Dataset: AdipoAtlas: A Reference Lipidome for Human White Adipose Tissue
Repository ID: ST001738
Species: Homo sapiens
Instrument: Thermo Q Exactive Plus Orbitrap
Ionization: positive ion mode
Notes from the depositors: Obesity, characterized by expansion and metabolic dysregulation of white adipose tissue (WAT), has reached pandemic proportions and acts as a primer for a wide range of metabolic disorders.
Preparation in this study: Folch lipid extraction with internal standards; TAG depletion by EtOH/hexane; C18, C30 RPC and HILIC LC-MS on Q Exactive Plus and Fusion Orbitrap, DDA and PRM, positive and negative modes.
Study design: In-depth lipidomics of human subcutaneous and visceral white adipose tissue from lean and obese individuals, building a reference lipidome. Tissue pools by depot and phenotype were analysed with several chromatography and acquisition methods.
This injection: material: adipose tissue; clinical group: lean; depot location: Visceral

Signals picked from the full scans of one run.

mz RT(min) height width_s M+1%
749.992 6.18 4.8e5 3 -
335.069 6.19 2.0e6 5 -
499.076 6.19 9.6e5 5 -
800.983 6.19 9.4e5 3 52
1077.002 6.19 8.5e5 2 -
1064.976 6.19 7.3e5 4 -
872.496 6.19 7.1e5 12 -
472.257 6.19 6.8e5 4 -
708.991 6.19 5.3e5 8 -
596.978 6.19 5.0e5 5 -
667.989 6.19 4.9e5 8 -
268.993 6.19 2.6e6 4 -
158.027 6.20 2.5e6 4 -
241.975 6.20 2.4e6 3 -
161.082 6.20 1.0e6 3 -
417.072 6.20 9.8e5 6 -
231.116 6.20 8.3e5 5 -
818.966 6.20 8.2e5 7 -
187.000 6.21 2.1e6 8 -
187.002 6.21 8.4e5 11 -
293.010 6.21 5.8e5 3 -
435.980 6.21 5.7e5 3 -
351.013 6.22 1.1e6 6 -
637.478 6.22 6.2e5 4 -
202.969 6.25 2.6e6 2 -
366.976 6.25 2.1e6 2 -
448.979 6.25 1.7e6 2 -
165.077 6.25 1.6e6 2 -
161.082 6.25 1.3e6 2 -
353.976 6.25 4.9e5 8 -
186.992 6.26 1.7e6 11 -
271.973 6.26 9.9e5 6 -
175.096 6.28 1.0e6 4 -
790.576 6.28 9.8e5 5 -
151.098 6.28 9.7e5 3 -
362.958 6.28 9.6e5 11 -
898.592 6.28 8.8e5 6 67
157.975 6.28 8.7e5 3 -
164.921 6.28 8.0e5 9 -
228.984 6.28 7.6e5 11 -
816.589 6.29 3.6e6 3 41
812.557 6.29 2.8e6 4 51
854.568 6.29 2.1e6 7 56
938.586 6.29 2.0e6 5 86
896.576 6.29 1.6e6 5 49
280.954 6.29 1.4e6 9 -
244.954 6.29 1.4e6 7 -
514.268 6.29 1.2e6 3 55
247.004 6.29 1.0e6 9 -
936.571 6.29 9.6e5 5 59
501.260 6.29 9.5e5 6 -
329.007 6.29 9.4e5 7 -
468.972 6.29 8.0e5 4 -
509.312 6.29 7.9e5 3 42
894.560 6.29 6.7e5 5 50
281.952 6.29 6.7e5 9 -
498.782 6.29 6.5e5 5 -
444.961 6.29 5.9e5 12 -
411.010 6.29 5.5e5 7 -
746.435 6.29 5.4e5 6 45
363.955 6.29 5.1e5 10 -
526.964 6.29 5.1e5 4 -
175.098 6.30 6.7e5 3 -
268.993 6.31 9.1e5 4 -
282.950 6.31 6.6e5 9 -
157.084 6.31 5.9e5 16 -
1020.589 6.31 5.5e5 4 48
1034.566 6.32 7.5e5 3 -
198.989 6.32 6.3e5 10 -
870.560 6.33 3.0e6 6 52
180.979 6.33 2.6e6 8 6
768.581 6.33 1.7e6 5 -
952.563 6.33 1.0e6 6 -
852.552 6.33 9.7e5 7 52
802.572 6.33 7.2e5 7 62
780.591 6.33 5.2e5 6 50
151.098 6.34 1.3e6 5 -
212.074 6.35 2.2e6 19 -
187.999 6.36 3.1e6 2 -
284.973 6.37 3.7e6 2 5
163.098 6.37 3.3e6 10 -
858.600 6.37 2.7e6 7 49
181.029 6.37 2.5e6 3 -
835.606 6.37 2.4e6 6 -
786.541 6.37 2.2e6 4 49
832.077 6.37 2.1e6 2 -
222.005 6.37 1.8e6 3 -
366.976 6.37 1.6e6 2 -
448.979 6.37 1.3e6 2 -
994.574 6.37 1.1e6 4 53
785.506 6.37 8.9e5 2 88
844.583 6.37 8.0e5 4 67
1078.593 6.37 6.4e5 5 52
992.558 6.37 6.3e5 2 63
474.291 6.37 6.2e5 7 -
807.520 6.37 6.1e5 3 79
953.567 6.37 5.8e5 6 58
741.480 6.37 5.7e5 4 -
843.574 6.37 5.5e5 4 81
979.530 6.37 5.3e5 2 -
842.568 6.37 5.3e5 4 -
810.064 6.37 5.1e5 4 147
820.585 6.37 4.8e5 4 72
669.353 6.37 4.8e5 5 -
836.618 6.38 3.4e6 4 49
910.555 6.38 3.2e6 3 44
764.559 6.38 2.7e6 3 47
996.589 6.38 2.3e6 2 40
833.085 6.38 2.0e6 3 27
848.557 6.38 1.6e6 2 -
831.069 6.38 1.5e6 5 -
830.061 6.38 6.9e5 3 -
530.982 6.38 6.1e5 3 -
787.984 6.38 5.9e5 2 81
935.504 6.38 5.6e5 3 -
790.963 6.38 5.6e5 5 -
158.093 6.38 1.4e6 2 -
216.086 6.39 2.2e6 12 -
284.973 6.41 2.9e6 3 -
202.969 6.41 2.2e6 7 -
838.633 6.41 1.2e6 3 53
165.051 6.41 1.0e6 15 -
849.561 6.41 6.4e5 3 -
818.567 6.42 2.3e6 3 71
200.997 6.42 1.8e6 12 7
796.586 6.42 1.5e6 3 51
151.098 6.42 1.4e6 2 -
844.526 6.42 7.9e5 3 40
816.551 6.42 5.8e5 3 131
157.975 6.44 2.0e6 5 6
158.013 6.44 5.9e5 8 -
151.098 6.46 1.3e6 4 -
886.555 6.47 3.3e6 3 49
805.053 6.47 1.3e6 3 36
785.579 6.47 1.1e6 2 -
968.559 6.47 7.4e5 4 39
846.541 6.47 7.0e5 3 -
802.536 6.49 3.5e6 4 61
796.623 6.49 2.6e6 8 55
816.588 6.49 2.6e6 4 45
157.975 6.49 1.8e6 5 -
772.623 6.49 1.6e6 6 60
818.605 6.49 1.2e6 4 45
410.762 6.49 8.4e5 6 40
820.075 6.49 8.1e5 3 62
850.573 6.49 8.1e5 3 48
814.573 6.49 7.1e5 3 38
807.520 6.49 7.1e5 2 77
184.073 6.49 7.1e5 3 -
778.572 6.49 6.5e5 6 49
807.069 6.49 6.3e5 7 -
822.638 6.49 6.1e5 4 46
818.510 6.49 6.1e5 4 39
153.114 6.50 2.3e6 8 9
165.114 6.50 1.8e6 3 -
167.129 6.50 1.1e6 2 -
177.114 6.50 8.8e5 3 -
155.129 6.50 8.5e5 2 -
192.125 6.50 8.1e5 13 -
190.109 6.50 7.7e5 3 -
194.140 6.50 6.5e5 2 -
179.129 6.50 6.4e5 2 -
152.118 6.50 6.0e5 3 -
180.125 6.50 5.7e5 3 -
176.093 6.50 5.7e5 3 -
788.608 6.52 1.8e6 3 -
158.013 6.54 6.7e5 4 -
181.029 6.55 2.7e6 6 -
157.975 6.55 2.4e6 4 -
200.997 6.55 2.3e6 8 -
756.590 6.55 2.1e6 7 46
165.051 6.55 1.2e6 7 -
199.999 6.55 9.2e5 14 -
159.970 6.55 9.0e5 4 -
787.072 6.55 6.6e5 4 51
337.285 6.55 6.4e5 5 25
496.806 6.55 6.0e5 4 -
781.535 6.55 5.6e5 7 -
158.973 6.55 5.4e5 15 -
178.109 6.56 7.9e5 8 -
177.114 6.56 6.4e5 4 -
161.082 6.57 1.5e6 3 9
175.098 6.57 8.7e5 4 -
202.109 6.57 6.3e5 3 -
824.557 6.57 3.3e6 4 48
740.559 6.57 2.9e6 5 49
822.541 6.57 2.2e6 5 37
890.586 6.57 1.8e6 2 50
808.076 6.57 1.6e6 2 -
184.073 6.57 1.3e6 2 -
809.084 6.57 1.3e6 4 -
780.531 6.57 1.3e6 7 -
888.570 6.57 1.1e6 2 49
798.601 6.57 1.1e6 6 -
800.616 6.57 9.8e5 6 62
797.591 6.57 8.9e5 5 -
411.770 6.57 8.4e5 5 36
758.607 6.57 7.6e5 8 -
754.538 6.57 7.1e5 5 53
762.542 6.57 6.7e5 3 45
